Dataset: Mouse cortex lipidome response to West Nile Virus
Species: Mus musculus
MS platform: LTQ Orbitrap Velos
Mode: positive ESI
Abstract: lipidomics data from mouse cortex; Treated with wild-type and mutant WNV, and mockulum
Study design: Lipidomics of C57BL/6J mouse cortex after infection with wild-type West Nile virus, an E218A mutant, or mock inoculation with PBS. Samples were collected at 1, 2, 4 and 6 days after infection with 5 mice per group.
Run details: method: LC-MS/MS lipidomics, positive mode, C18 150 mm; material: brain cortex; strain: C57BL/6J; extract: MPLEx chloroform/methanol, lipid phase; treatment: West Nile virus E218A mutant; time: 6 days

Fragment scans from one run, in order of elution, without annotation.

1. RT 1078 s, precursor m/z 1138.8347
313.704   8%, 349.396   12%, 407.332   8%, 581.591   10%, 671.417   4%, 755.694   8%, 831.732   4%, 834.489   4%, 1120.694   6%, 1121.845   100%

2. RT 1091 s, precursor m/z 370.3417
106.086   4%, 116.968   22%, 118.984   4%, 192.897   4%, 195.036   100%, 268.950   3%, 310.995   4%, 328.080   10%, 329.005   3%, 353.040   4%

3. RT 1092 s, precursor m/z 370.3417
227.107   27%, 289.156   15%, 307.336   17%, 310.263   47%, 314.164   18%, 325.357   37%, 327.163   17%, 328.222   77%, 352.256   100%, 353.296   81%

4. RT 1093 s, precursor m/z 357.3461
133.076   11%, 205.970   13%, 245.230   44%, 274.235   16%, 280.311   54%, 285.190   16%, 301.311   15%, 312.287   20%, 339.310   100%, 340.352   36%

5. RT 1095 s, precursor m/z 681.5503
193.142   6%, 285.145   10%, 292.186   30%, 310.166   6%, 583.674   7%, 596.487   7%, 605.503   9%, 623.522   100%, 625.571   7%, 663.509   25%

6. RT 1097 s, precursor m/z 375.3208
125.037   19%, 135.018   14%, 142.063   32%, 155.046   39%, 171.037   22%, 172.080   92%, 173.096   15%, 188.036   100%, 216.067   41%, 217.118   34%

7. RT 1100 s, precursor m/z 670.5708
341.308   28%, 498.299   40%, 529.454   16%, 573.568   18%, 580.401   26%, 583.278   15%, 609.325   17%, 634.460   24%, 652.421   100%, 653.310   25%

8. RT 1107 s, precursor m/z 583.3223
155.010   15%, 167.979   34%, 170.154   15%, 313.275   4%, 314.276   7%, 341.304   5%, 437.203   100%, 455.211   4%, 498.256   51%, 523.119   4%

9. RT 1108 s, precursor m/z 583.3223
341.235   33%, 498.272   15%, 565.296   100%, 565.945   3%

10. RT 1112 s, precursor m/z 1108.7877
261.183   10%, 291.020   7%, 319.178   12%, 483.272   8%, 492.015   14%, 814.594   9%, 841.270   12%, 843.181   7%, 1091.622   100%, 1096.121   7%

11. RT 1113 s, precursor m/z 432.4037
210.973   9%, 279.187   11%, 318.840   12%, 319.921   10%, 320.898   100%, 322.052   23%, 322.964   79%, 376.909   41%, 414.332   18%, 415.305   34%

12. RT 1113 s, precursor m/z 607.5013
97.064   3%, 109.102   2%, 115.075   24%, 117.091   11%, 175.132   7%, 184.073   100%, 185.077   17%, 233.175   5%, 589.495   7%, 607.499   19%

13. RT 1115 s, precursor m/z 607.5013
184.099   42%, 265.275   34%, 422.375   21%, 521.528   24%, 533.653   66%, 537.767   20%, 547.364   20%, 551.329   56%, 566.944   26%, 589.573   100%

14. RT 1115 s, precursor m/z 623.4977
184.073   94%, 185.076   18%, 203.052   17%, 265.008   39%, 283.019   88%, 341.304   44%, 443.253   100%, 461.263   21%, 605.306   13%, 623.503   11%

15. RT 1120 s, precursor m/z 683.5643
172.132   19%, 198.092   40%, 256.201   30%, 269.143   22%, 280.201   75%, 294.208   51%, 354.247   34%, 607.503   43%, 625.449   100%, 665.513   25%

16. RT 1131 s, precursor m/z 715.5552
465.303   13%, 530.490   19%, 548.396   16%, 574.460   22%, 628.247   17%, 656.480   16%, 657.561   100%, 672.193   23%, 697.427   86%, 698.347   28%

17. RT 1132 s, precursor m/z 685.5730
281.204   33%, 294.181   41%, 295.187   41%, 296.184   33%, 355.301   21%, 429.159   22%, 430.100   22%, 609.541   58%, 626.515   21%, 627.549   100%

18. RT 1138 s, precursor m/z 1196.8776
291.213   12%, 349.246   14%, 407.349   18%, 465.411   13%, 639.386   9%, 755.558   10%, 871.691   16%, 1016.573   24%, 1178.685   14%, 1179.818   100%

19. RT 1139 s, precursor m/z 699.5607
420.388   30%, 448.141   26%, 450.761   44%, 559.546   27%, 566.386   26%, 612.489   29%, 623.247   86%, 641.570   42%, 652.544   31%, 681.445   100%

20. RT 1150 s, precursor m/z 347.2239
142.123   3%, 144.152   4%, 170.053   12%, 204.082   2%, 206.041   29%, 208.192   4%, 264.137   46%, 330.201   100%

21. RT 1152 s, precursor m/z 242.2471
82.097   5%, 102.112   11%, 169.789   4%, 179.120   4%, 183.166   10%, 196.112   16%, 200.253   3%, 210.207   11%, 224.177   100%, 225.183   33%

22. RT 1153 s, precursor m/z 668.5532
107.974   6%, 146.982   22%, 172.132   11%, 181.111   7%, 184.074   10%, 213.166   9%, 431.296   6%, 444.861   7%, 485.324   100%, 609.314   55%

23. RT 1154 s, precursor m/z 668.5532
419.050   7%, 478.273   8%, 570.474   25%, 583.043   9%, 609.330   100%, 610.324   10%, 612.160   19%, 625.220   9%, 632.525   8%, 650.279   22%

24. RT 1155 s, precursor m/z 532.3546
146.982   3%, 319.109   4%, 375.171   100%, 391.311   6%, 431.234   79%, 473.264   2%, 487.296   28%, 532.355   5%

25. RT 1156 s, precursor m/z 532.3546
391.314   6%, 431.254   22%, 473.315   3%, 487.305   100%, 514.253   4%

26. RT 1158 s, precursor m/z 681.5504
219.108   59%, 341.293   51%, 349.224   39%, 583.440   74%, 599.544   46%, 618.920   48%, 621.334   48%, 622.301   100%, 623.367   98%, 663.441   77%

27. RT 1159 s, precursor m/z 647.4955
184.073   40%, 194.115   11%, 206.115   57%, 220.131   35%, 250.141   48%, 280.152   100%, 318.240   19%, 320.256   13%, 350.230   24%, 647.497   49%

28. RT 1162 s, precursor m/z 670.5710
420.149   29%, 520.455   36%, 529.286   50%, 547.475   33%, 572.339   26%, 611.308   100%, 614.439   31%, 627.437   37%, 634.719   35%, 639.972   39%

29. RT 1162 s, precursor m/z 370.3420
106.086   9%, 116.968   60%, 120.101   4%, 195.036   100%, 268.947   7%, 284.273   4%, 310.998   4%, 328.081   21%, 328.234   9%, 329.225   6%

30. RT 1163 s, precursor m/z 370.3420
172.206   28%, 194.977   37%, 222.143   29%, 238.110   26%, 295.145   34%, 309.335   42%, 311.285   78%, 329.210   100%, 352.288   67%, 353.146   89%
